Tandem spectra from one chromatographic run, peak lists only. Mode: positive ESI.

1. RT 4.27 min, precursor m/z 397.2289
86.095|4
116.072|5
120.082|10
129.100|7
165.019|100
166.024|6
183.031|14
226.119|7
285.077|37

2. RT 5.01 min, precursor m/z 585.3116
128.954|6
157.061|100
158.063|8
194.046|6
203.052|7
227.139|16
231.031|7
249.040|13
319.119|24
369.073|13
370.168|5
387.081|5
414.160|12
415.165|6
421.143|4
439.151|32
440.160|6
440.241|4
457.162|31
458.163|5
509.232|13
510.232|6
527.240|26
528.241|5
582.363|4
583.380|5

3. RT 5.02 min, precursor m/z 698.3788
157.061|100
158.064|8
194.046|9
203.051|4
227.139|39
228.143|6
245.151|6
319.119|7
342.151|8
368.186|6
369.072|10
377.190|21
377.692|9
387.084|6
414.157|5
439.151|35
440.155|8
457.161|34
458.163|7
509.229|25
510.233|7
527.240|45
528.244|12

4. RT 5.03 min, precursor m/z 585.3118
128.953|7
135.003|5
157.062|100
158.065|5
194.044|8
227.139|20
231.028|5
245.152|6
249.039|12
319.118|25
344.077|8
351.057|5
369.069|11
378.134|4
387.081|9
396.147|4
414.156|13
421.139|4
439.149|27
440.154|9
440.240|6
457.162|23
458.159|5
509.229|13
527.244|20
582.370|5
583.373|9

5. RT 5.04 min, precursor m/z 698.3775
157.062|100
158.065|7
194.046|9
203.051|7
227.140|30
228.143|5
319.120|8
342.151|7
368.184|5
369.073|10
377.191|15
377.692|6
387.083|5
414.154|5
439.152|33
440.153|8
457.162|33
458.165|6
509.229|23
510.234|6
527.240|41
528.242|10

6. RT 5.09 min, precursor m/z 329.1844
131.087|9
145.105|6
148.070|10
159.120|6
193.057|5
201.128|6
219.033|5
235.050|6
237.045|18
260.061|12
329.185|100

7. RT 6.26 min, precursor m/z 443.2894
81.069|5
95.085|6
107.086|11
109.101|6
123.120|6
133.101|5
145.102|6
147.115|6
161.131|8
175.151|6
183.119|5
185.137|5
189.162|5
201.164|6
221.154|5
427.324|8
440.313|5
441.259|6
443.290|100

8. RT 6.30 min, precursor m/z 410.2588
135.115|21
149.135|31
159.114|22
173.134|18
189.130|18
201.164|23
309.259|100
337.256|29
355.266|100
356.271|17
357.280|23
373.275|26
392.275|18

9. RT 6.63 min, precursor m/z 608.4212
149.132|6
195.139|6
215.181|5
221.154|5
247.171|5
357.280|100
358.283|28
431.249|14
432.252|5
447.241|8
449.259|42
450.260|12
467.269|24
468.268|6

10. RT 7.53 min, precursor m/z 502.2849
397.235|6
415.253|24
433.266|51
434.264|17
451.275|100
452.279|27
499.384|5

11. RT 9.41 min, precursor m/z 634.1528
223.064|49
224.065|33
225.059|46
226.050|22
227.042|14
285.010|25
286.008|41
287.009|40
299.064|29
300.064|46
301.062|38
302.060|18
303.060|14
355.072|36
356.073|38
357.069|100
358.070|72
359.025|13
359.065|28
360.033|18
360.064|11
361.028|27
362.028|30
372.102|11
373.100|25
374.100|16
432.089|12
634.151|96

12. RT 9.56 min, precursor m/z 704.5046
117.090|10
157.123|5
175.133|8
177.094|4
184.074|100
185.077|7
313.198|6
371.244|5
409.269|5
438.283|4
447.300|4
467.308|5
496.325|4
563.384|5
679.459|5

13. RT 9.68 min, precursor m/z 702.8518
108.084|8
117.093|17
137.111|6
157.102|7
175.133|15
184.074|100
185.080|7
186.126|5
233.174|7
351.234|8
380.250|13
389.252|16
409.271|9
438.294|8
438.785|8
447.294|12
467.309|23
467.813|9
496.325|5
497.338|6
505.340|13
525.357|15
554.370|7
563.373|16
621.419|14
679.456|7
680.465|5
699.976|12

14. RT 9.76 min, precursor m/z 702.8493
87.043|10
99.080|8
108.086|6
115.077|8
117.091|19
157.103|9
157.124|14
175.133|15
177.117|6
184.073|100
313.199|10
351.227|6
380.247|10
389.252|13
409.272|12
438.293|8
438.794|10
447.293|17
467.314|11
467.817|8
496.335|18
525.344|9
563.373|8
564.385|8
621.412|6
622.433|7
679.467|9
700.473|6

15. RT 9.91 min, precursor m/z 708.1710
175.133|5
184.075|8
299.063|4
356.070|4
357.067|6
389.247|5
409.265|7
429.288|4
438.287|6
447.296|8
467.312|7
467.811|5
496.839|4
679.460|6
706.152|69
706.484|100
708.170|15

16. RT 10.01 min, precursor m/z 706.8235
99.082|11
117.092|20
175.133|18
184.074|23
186.125|13
223.067|13
233.175|15
355.075|12
357.062|12
380.250|23
389.250|23
409.265|18
438.288|19
438.788|14
447.293|30
467.315|16
467.812|10
496.332|27
496.837|15
505.333|22
525.360|13
525.857|11
554.375|15
563.378|17
621.425|22
679.456|11
680.463|14
706.823|100

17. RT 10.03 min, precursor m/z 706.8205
99.081|12
117.091|24
175.137|13
184.076|15
299.059|6
300.067|7
331.209|8
342.221|7
355.069|9
356.071|6
380.248|8
389.253|10
409.270|13
409.773|8
438.286|11
438.790|8
447.292|18
467.308|16
467.817|10
496.335|20
496.838|7
505.338|18
525.352|11
554.373|6
563.382|12
621.419|18
679.462|17
706.821|100

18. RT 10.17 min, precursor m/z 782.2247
108.089|35
115.074|35
117.090|78
157.123|49
166.127|45
175.134|75
186.125|33
233.177|40
331.216|38
380.748|47
389.254|41
409.265|83
409.770|46
438.295|59
447.297|87
467.309|100
467.808|51
496.326|40
496.836|38
505.338|69
525.356|75
554.372|46
583.394|43
612.915|34
621.426|61
679.452|71
737.510|53
738.506|41

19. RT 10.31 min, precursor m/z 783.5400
87.044|34
99.080|11
115.074|14
117.091|37
157.122|11
175.133|21
186.126|15
233.174|18
244.169|11
371.243|14
380.246|27
389.255|15
409.265|12
438.290|17
447.294|22
467.317|19
467.812|17
496.331|16
496.837|16
505.334|14
525.362|15
554.364|12
554.873|12
563.383|18
583.396|12
679.463|19
737.506|19
783.542|100

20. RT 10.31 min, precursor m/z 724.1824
108.088|26
117.090|100
157.124|84
175.133|52
186.125|58
216.929|25
233.177|36
331.206|28
342.221|23
351.227|27
389.251|51
409.767|23
438.286|48
447.298|32
467.311|71
467.805|27
496.330|41
505.333|66
525.344|33
554.378|23
563.377|63
564.374|25
621.422|42
679.463|39
680.462|38
720.835|24
721.486|36
721.843|31

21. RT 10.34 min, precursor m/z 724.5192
87.045|50
108.085|63
117.091|90
137.108|59
157.125|45
175.134|31
186.122|54
215.149|58
231.161|32
233.174|57
371.242|40
389.250|33
409.268|70
438.293|84
438.789|51
447.288|60
467.309|86
467.819|49
496.332|82
505.340|33
525.358|32
563.378|60
564.382|36
583.382|35
621.416|50
679.458|100
721.486|34
722.493|42

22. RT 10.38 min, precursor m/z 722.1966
87.043|55
108.086|29
117.091|100
137.111|25
157.120|29
175.132|65
186.125|29
233.175|62
331.211|32
380.247|56
389.254|49
409.272|62
429.293|26
438.289|77
438.793|53
447.290|81
467.324|27
467.809|38
496.842|33
505.342|57
525.352|54
525.859|29
563.378|36
564.390|34
621.413|56
679.461|41
719.491|38
719.999|39

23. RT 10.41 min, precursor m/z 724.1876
87.043|33
108.087|41
115.075|31
117.091|100
157.104|23
157.123|40
175.132|63
186.127|56
190.902|23
233.177|27
371.243|26
389.248|33
409.268|25
438.290|63
447.297|44
448.299|22
467.310|37
467.812|47
496.332|36
505.341|50
525.353|31
554.383|22
554.875|23
563.378|48
564.379|25
621.415|55
679.462|45
680.474|25

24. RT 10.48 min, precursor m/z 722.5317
115.077|38
117.091|78
137.107|32
157.103|32
157.123|45
175.134|56
186.126|37
233.174|45
244.171|36
351.225|44
380.247|58
380.754|35
389.255|59
409.265|80
409.769|57
438.288|48
438.792|53
447.293|67
467.309|43
468.313|38
496.328|48
496.835|34
505.336|100
525.349|59
563.381|57
621.424|63
679.463|94
680.464|38

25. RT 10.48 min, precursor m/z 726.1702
87.043|6
117.091|17
157.125|9
175.132|14
186.124|9
215.147|6
233.176|10
313.204|8
380.247|10
389.251|15
409.271|25
409.767|8
438.291|20
438.791|12
447.291|20
467.312|15
467.812|7
496.333|14
496.836|7
505.332|18
525.350|9
554.374|11
554.875|7
563.375|10
583.396|6
621.424|12
679.466|14
726.168|100

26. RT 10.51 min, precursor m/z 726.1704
87.044|9
117.091|14
157.103|11
157.124|7
175.134|8
186.123|9
233.176|7
331.209|8
342.228|10
380.247|13
389.251|14
409.270|21
409.770|7
438.290|20
438.792|11
447.294|16
467.310|21
467.810|8
496.332|11
496.836|7
505.339|14
525.350|16
525.856|7
554.376|13
563.379|10
621.421|14
679.459|18
726.165|100

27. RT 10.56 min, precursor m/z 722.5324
99.080|32
117.091|99
157.106|38
157.122|38
175.134|51
215.147|28
313.199|54
371.241|25
380.249|43
380.745|27
389.252|62
409.266|75
438.290|99
438.791|28
447.295|52
467.309|100
467.812|42
468.316|26
496.333|58
505.333|61
525.351|40
525.855|26
554.370|51
554.876|37
563.377|55
621.413|47
679.461|75
680.470|28

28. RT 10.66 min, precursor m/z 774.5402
99.081|11
117.091|15
157.123|8
175.134|16
186.122|11
291.217|6
355.067|8
361.213|7
389.247|6
409.776|6
424.275|9
438.288|9
438.789|7
447.290|11
453.289|5
467.312|17
482.317|9
505.338|13
511.334|7
525.345|7
540.362|5
554.364|10
612.410|6
679.463|9
725.836|10
737.501|8
738.508|9
774.534|100

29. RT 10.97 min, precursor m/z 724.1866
117.089|100
157.102|31
175.131|34
186.126|48
215.149|36
233.166|30
351.229|39
389.249|67
409.262|46
429.280|44
438.294|58
438.783|39
447.292|83
467.308|50
487.315|37
496.336|69
496.830|41
505.334|76
525.356|62
554.371|36
563.367|34
583.392|41
621.421|77
679.462|89
680.462|44
721.469|56
722.158|45
722.491|36

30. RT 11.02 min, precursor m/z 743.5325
81.032|36
87.043|41
115.075|35
117.090|85
157.123|46
175.134|53
186.126|79
233.175|45
313.202|39
389.254|64
409.264|62
438.296|100
438.797|43
447.293|75
448.289|32
467.311|71
496.338|71
505.337|56
525.351|61
525.859|68
545.372|33
554.878|47
563.373|51
621.418|72
679.467|54
737.511|81
738.506|43
740.517|99

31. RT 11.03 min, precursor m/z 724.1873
117.090|36
157.105|41
215.149|31
313.201|55
371.259|31
380.250|44
389.249|56
409.266|57
409.775|38
438.288|29
438.789|42
447.300|38
467.311|100
467.810|36
496.329|79
505.340|54
563.380|38
583.393|39
621.424|43
622.412|38
679.462|77
680.466|29
720.500|29
721.486|88
721.814|65
722.158|53
722.471|39

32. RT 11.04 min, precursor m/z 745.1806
117.092|7
157.121|11
175.130|6
233.175|4
244.162|4
313.204|5
331.213|5
380.249|5
389.253|13
409.270|10
429.285|4
438.292|9
447.295|9
467.311|11
467.815|6
496.331|9
505.334|6
525.349|8
525.850|5
554.373|10
563.373|8
583.397|7
621.416|6
679.459|8
680.464|4
737.507|7
738.505|6
745.181|100

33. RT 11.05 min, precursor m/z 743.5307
87.045|42
115.075|46
117.092|53
175.135|57
186.124|37
215.147|36
233.176|64
313.198|35
351.225|33
351.729|31
380.249|35
389.245|45
409.274|55
438.285|49
438.794|78
447.296|83
467.310|81
496.332|100
505.328|58
525.354|69
563.383|51
583.400|55
583.898|40
621.416|79
679.458|59
737.507|80
738.509|45
740.503|38

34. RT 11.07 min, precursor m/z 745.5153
117.091|17
175.135|8
233.174|8
313.195|7
371.240|8
380.247|9
389.251|9
409.269|14
409.770|8
438.292|18
438.797|8
447.297|14
467.309|18
467.811|10
496.337|14
496.836|7
505.333|10
525.358|9
525.850|6
554.372|7
554.877|8
583.399|9
621.419|10
679.459|12
680.467|7
737.504|13
738.496|7
745.517|100

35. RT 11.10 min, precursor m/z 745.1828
117.090|7
157.104|6
157.122|5
175.131|7
215.150|4
380.247|10
389.251|7
409.271|14
409.768|6
438.291|11
438.787|7
447.290|14
467.311|18
467.813|7
496.334|12
496.829|5
505.338|11
525.353|7
525.851|5
526.355|4
554.378|6
563.378|7
583.393|7
621.420|5
679.461|8
680.468|4
737.502|10
745.182|100

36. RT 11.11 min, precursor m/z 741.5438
115.077|32
117.091|62
157.104|37
157.124|40
175.133|69
186.126|30
380.249|54
389.255|59
409.271|64
409.768|28
438.290|79
438.786|52
447.298|81
448.298|31
467.310|84
467.811|69
496.330|72
496.832|53
505.333|41
525.361|61
554.380|40
563.376|65
583.418|32
612.415|30
621.424|40
679.465|38
737.500|100
738.511|40

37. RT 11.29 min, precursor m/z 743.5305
87.044|37
99.080|28
117.091|100
157.124|27
175.134|83
186.125|31
313.202|28
351.227|37
380.251|52
380.752|39
389.249|59
409.266|44
438.291|81
438.791|41
447.293|65
467.310|80
496.332|46
505.336|52
525.353|51
525.854|35
554.377|33
563.384|41
583.397|53
621.420|48
679.459|66
737.500|60
738.507|29
740.500|30

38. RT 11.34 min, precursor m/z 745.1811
81.031|3
87.044|3
117.091|5
215.147|3
351.230|4
371.241|4
380.249|8
380.751|4
389.249|6
409.269|11
409.769|6
438.291|12
438.791|5
447.292|9
467.309|10
467.809|4
496.328|8
496.829|4
505.332|6
525.351|7
525.854|4
554.375|4
554.885|3
563.377|5
621.421|7
679.464|6
737.502|10
745.184|100

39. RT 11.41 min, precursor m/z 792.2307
81.031|46
87.043|59
99.079|73
117.090|45
157.123|61
158.964|45
175.131|72
226.948|50
233.178|70
351.230|49
361.215|48
366.238|43
395.257|60
419.258|45
424.276|67
447.297|100
467.312|77
489.317|59
496.840|52
540.364|46
563.377|95
627.428|45
679.445|46
680.463|55
744.838|47
745.178|75
745.511|56
789.541|59

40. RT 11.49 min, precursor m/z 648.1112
90.977|8
107.969|6
117.092|6
158.964|9
216.931|6
226.950|7
372.247|5
389.257|5
400.261|5
409.277|5
438.290|9
438.784|5
447.292|9
505.338|5
563.382|6
644.435|6
645.190|5
648.113|100

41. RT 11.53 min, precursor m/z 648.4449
90.976|6
99.079|5
117.091|5
158.966|4
175.135|4
175.956|6
184.890|5
226.953|10
242.927|4
380.747|4
389.253|6
409.266|5
438.291|4
447.303|9
467.310|5
496.333|6
505.338|4
525.347|6
554.372|4
563.381|4
645.194|5
645.436|6
648.442|100

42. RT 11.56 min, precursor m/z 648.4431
90.976|5
107.967|10
115.076|4
117.091|8
158.965|7
175.137|6
190.905|4
226.946|5
380.246|7
380.750|6
438.287|4
447.293|6
496.834|4
505.336|7
621.421|6
645.188|6
645.939|4
648.444|100

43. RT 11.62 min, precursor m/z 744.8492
115.074|7
117.093|12
175.135|5
186.126|5
233.176|7
342.219|6
351.222|6
380.247|5
389.254|11
409.272|14
409.776|7
438.288|12
447.292|9
467.309|16
467.811|9
496.334|7
505.340|9
525.350|9
525.860|7
554.378|10
554.872|7
563.373|8
621.426|6
641.439|8
679.463|12
737.508|13
738.508|7
744.850|100

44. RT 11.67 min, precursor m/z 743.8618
87.043|43
108.085|60
117.090|77
133.087|30
157.122|50
186.129|43
215.145|42
226.952|41
233.177|51
265.968|31
313.199|34
351.224|43
409.265|53
438.290|60
447.292|82
467.315|100
467.813|79
496.336|67
496.839|44
505.333|83
525.858|57
563.376|34
583.391|37
612.424|31
621.425|59
679.463|55
737.504|74
740.253|34

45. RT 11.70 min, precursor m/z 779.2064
117.091|13
150.096|5
175.135|6
179.118|5
226.951|9
243.940|5
313.204|5
375.248|4
389.249|5
402.265|6
409.272|14
431.285|6
433.280|6
438.288|7
447.294|5
460.303|5
487.322|5
489.328|5
489.826|8
525.349|5
549.360|6
563.387|5
576.400|7
584.401|4
608.406|5
723.501|6
737.501|4
779.205|100

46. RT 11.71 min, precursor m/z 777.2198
107.967|50
117.092|100
216.924|46
226.953|73
306.892|49
331.211|43
373.238|54
409.264|76
431.291|42
433.279|53
438.287|42
460.297|49
467.313|53
496.333|47
496.837|44
505.332|41
525.349|55
554.368|40
565.389|43
576.899|46
723.477|73
774.863|63
775.196|85
775.528|52

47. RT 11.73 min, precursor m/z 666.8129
87.046|9
90.977|11
117.092|15
158.965|43
175.133|9
226.952|100
244.163|10
298.975|9
362.922|10
389.254|12
409.268|9
438.294|12
621.421|12
663.204|9
663.456|12

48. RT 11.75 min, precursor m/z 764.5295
87.046|5
117.092|9
157.105|5
158.964|13
175.133|9
186.127|5
226.952|19
233.176|6
351.224|7
380.250|9
389.253|8
409.269|8
438.294|9
438.795|6
447.298|9
467.307|14
467.811|8
496.334|6
505.337|9
525.354|7
525.861|6
554.374|6
621.416|6
679.462|7
680.469|6
737.504|9
744.850|5
764.530|100

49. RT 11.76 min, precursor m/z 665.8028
87.046|21
90.977|18
117.093|19
158.966|63
175.133|13
226.952|100
380.251|18
409.264|14
438.294|24
467.310|11
505.336|12
621.421|16
663.204|11
663.423|12
663.455|15

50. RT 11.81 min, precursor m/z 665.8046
90.974|12
157.104|12
158.965|62
226.953|100
389.252|16
409.275|19
447.303|19
467.320|22
495.267|28
496.335|14
525.865|12
551.339|14
554.384|13
554.873|13
607.390|17
621.412|13
662.447|13
662.948|29
663.199|41
663.457|38

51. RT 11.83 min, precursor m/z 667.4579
87.042|5
90.975|10
117.092|16
129.988|6
158.965|18
175.132|13
197.975|5
226.952|46
313.202|4
351.225|4
389.252|10
438.290|7
447.294|9
467.309|8
496.259|5
496.324|5
505.331|7
552.333|4
563.380|7
621.424|10
667.456|100

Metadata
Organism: Rattus norvegicus
Instrument: impact
Preparation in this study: Cecal contents weighed and extracted with added solvent in deep-well plate; C18 reversed-phase UHPLC, Bruker maXis Impact, positive mode LC-MS/MS.
Sample: material: cecal content; method: C18 reversed-phase UHPLC, positive mode, Bruker maXis Impact
Repository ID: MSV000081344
